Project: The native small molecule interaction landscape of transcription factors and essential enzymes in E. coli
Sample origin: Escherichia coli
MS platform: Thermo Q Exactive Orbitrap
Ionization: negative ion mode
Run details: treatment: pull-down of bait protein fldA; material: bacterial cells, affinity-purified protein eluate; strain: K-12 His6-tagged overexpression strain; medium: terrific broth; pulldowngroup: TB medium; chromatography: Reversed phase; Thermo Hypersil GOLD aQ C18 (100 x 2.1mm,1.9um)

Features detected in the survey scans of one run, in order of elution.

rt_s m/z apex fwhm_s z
73 455.097 5.2e4 14 -
73 420.864 5.1e4 7 -
74 343.879 8.6e4 9 -
74 167.052 8.1e4 39 -
74 191.957 6.8e4 8 -
75 238.928 7.9e4 18 -
75 390.831 7.3e4 14 -
75 163.014 4.9e4 11 -
77 147.019 8.4e4 433 -
77 332.895 3.5e4 12 -
78 199.954 7.8e4 19 -
80 284.867 1.1e5 28 -
81 350.839 4.8e4 18 -
83 223.028 3.3e4 38 -
84 244.874 9.7e4 41 -
84 218.895 3.5e4 20 -
84 149.044 3.2e4 44 -
84 329.289 2.9e4 290 -
87 149.023 2.9e4 342 -
89 136.961 5.3e4 36 -
89 118.941 2.9e4 47 -
91 203.055 4.2e4 27 -
91 247.082 3.3e4 19 -
91 189.039 3.0e4 21 -
91 243.087 2.9e4 24 -
91 171.029 2.7e4 20 -
91 215.055 2.0e4 18 -
91 190.980 1.9e4 221 -
92 126.018 6.7e4 20 -
92 147.029 6.5e4 38 -
92 245.103 6.2e4 22 -
92 289.129 5.1e4 21 -
92 219.087 4.9e4 24 -
92 217.071 4.7e4 25 -
92 191.055 4.2e4 21 -
92 185.044 4.2e4 24 -
92 261.134 3.4e4 15 -
92 241.976 2.9e4 14 -
92 229.071 2.8e4 16 -
92 169.848 2.8e4 15 -
92 214.832 2.6e4 9 -
92 201.095 2.6e4 13 -
92 228.087 2.5e4 10 -
92 273.098 2.5e4 19 -
92 245.066 2.4e4 10 -
92 158.933 2.4e4 29 -
92 242.066 2.2e4 21 -
92 135.970 2.1e4 10 -
93 277.129 1.1e5 14 -
93 125.899 8.9e4 9 -
93 198.040 7.4e4 13 -
93 227.092 5.6e4 30 -
93 259.118 4.8e4 31 -
93 257.103 4.4e4 22 -
93 275.113 3.2e4 19 -
93 287.113 2.4e4 6 -
93 255.087 2.3e4 14 -
93 212.834 2.0e4 6 -
94 241.071 2.3e4 15 -
96 126.091 4.4e4 15 -
96 168.029 3.2e4 14 -
96 223.118 1.7e4 11 -
96 270.920 1.5e4 10 -
97 125.899 8.0e4 8 -
97 156.920 5.9e4 62 -
97 152.034 5.5e4 22 -
97 228.124 2.7e4 13 -
98 331.000 2.7e4 316 -
98 144.074 2.0e4 210 -
101 772.244 1.6e4 11 -
102 858.717 2.4e4 10 -
102 152.070 2.0e4 11 -
102 356.904 1.7e4 14 -
102 162.048 1.6e4 19 -
102 244.963 1.5e4 5 -
103 417.861 2.3e4 29 -
103 482.829 1.9e4 5 -
103 878.713 1.9e4 10 -
103 195.138 1.9e4 193 -
103 123.080 1.5e4 10 -
103 159.084 1.4e4 9 -
106 192.960 3.1e4 287 -
106 719.262 1.9e4 20 -
107 165.091 1.9e4 92 -
107 984.677 1.9e4 9 -
107 174.949 1.7e4 73 -
107 239.059 1.6e4 44 -
108 112.039 4.3e4 370 -
110 125.034 1.9e4 214 -
110 109.039 1.4e4 10 -
110 355.340 1.4e4 10 -
111 306.859 2.4e4 104 -
111 243.160 1.8e4 78 -
111 150.063 1.5e4 115 -
111 209.154 1.4e4 78 -
112 330.308 1.8e4 131 -
112 482.829 1.4e4 15 -
112 142.040 1.4e4 6 -
114 169.015 1.5e4 9 -
114 285.134 1.3e4 29 -
115 932.701 1.7e4 15 -
119 283.118 1.4e4 23 -
120 281.878 3.0e4 99 -
120 620.782 1.8e4 14 -
120 320.872 1.5e4 69 -
120 638.770 1.4e4 33 -
120 532.805 1.3e4 17 -
120 726.747 1.2e4 14 -
123 408.854 2.5e4 31 -
123 673.765 1.6e4 18 -
123 640.779 1.5e4 27 -
124 204.912 5.7e4 45 -
124 310.877 3.9e4 51 -
124 522.806 2.3e4 44 -
124 159.083 1.4e4 62 -
125 214.908 2.9e4 100 -
125 946.663 1.7e4 17 -
125 109.039 1.3e4 31 -
126 244.905 7.5e4 45 -
126 402.006 1.4e4 50 -
126 297.959 1.3e4 31 -
126 123.055 1.0e4 10 -
128 240.887 3.6e4 92 -
128 375.868 1.8e4 12 -
128 356.000 1.3e4 58 -
128 585.788 1.0e4 14 -
129 269.176 1.2e4 19 -
130 178.933 4.7e4 47 -
130 280.880 2.9e4 96 -
130 628.770 2.5e4 31 -
130 138.940 2.2e4 44 -
132 350.870 4.5e4 55 -
132 456.834 2.7e4 53 -
132 116.958 2.7e4 60 -
132 840.698 1.7e4 35 -
132 182.930 1.6e4 37 -
132 200.941 1.5e4 29 -
132 160.948 1.4e4 19 -
133 562.798 2.1e4 37 -
134 416.842 4.0e4 51 -
134 341.288 1.7e4 106 -
134 156.951 1.3e4 10 -
134 145.040 1.1e4 19 -
134 147.044 1.1e4 17 -
135 162.076 2.6e4 296 -
135 239.201 1.2e4 9 -
135 168.102 1.2e4 13 -
135 282.948 1.1e4 19 -
135 134.060 1.0e4 6 -
137 346.852 2.0e4 103 -
137 235.118 1.1e4 18 -
137 281.139 1.1e4 12 -
137 131.045 1.1e4 17 -
137 158.933 9.6e3 19 -
137 172.974 9.6e3 14 -
138 134.046 1.4e4 12 -
138 216.903 1.3e4 45 -
138 149.096 1.0e4 28 -
139 130.925 2.1e4 81 -
139 734.734 1.5e4 19 -
139 149.933 1.5e4 62 -
139 169.015 1.3e4 23 -
139 179.107 1.2e4 22 -
139 180.066 1.1e4 15 -
140 426.838 1.2e4 18 -
140 168.019 1.0e4 14 -
142 215.905 4.1e4 77 -
142 200.894 2.0e4 76 -
142 221.118 1.0e4 22 -
142 255.087 1.0e4 10 -
143 192.925 1.9e4 68 -
143 197.902 1.3e4 46 -
143 215.055 1.3e4 18 -
143 664.745 1.2e4 18 -
144 123.055 1.1e4 28 -
146 118.050 3.0e4 90 -
146 271.228 1.3e4 47 -
146 197.987 1.2e4 48 -
146 236.173 9.6e3 5 -
147 321.870 2.0e4 97 -
147 283.191 1.9e4 209 -
147 283.118 1.2e4 18 -
148 251.128 1.3e4 40 -
148 214.942 9.6e3 10 -
151 270.812 4.8e4 214 -
151 134.046 1.7e4 10 -
151 176.894 1.4e4 26 -
151 309.170 1.3e4 65 -
151 160.948 1.1e4 14 -
152 193.923 1.7e4 55 -
152 558.780 1.6e4 64 -
152 135.080 9.0e3 8 -
153 134.922 1.5e4 49 -
153 142.899 9.2e3 26 -
153 308.855 9.1e3 8 -
155 242.883 1.6e4 72 -
156 386.845 2.0e4 83 -
156 285.271 1.2e4 35 -
156 134.023 1.1e4 26 -
156 145.040 1.1e4 10 -
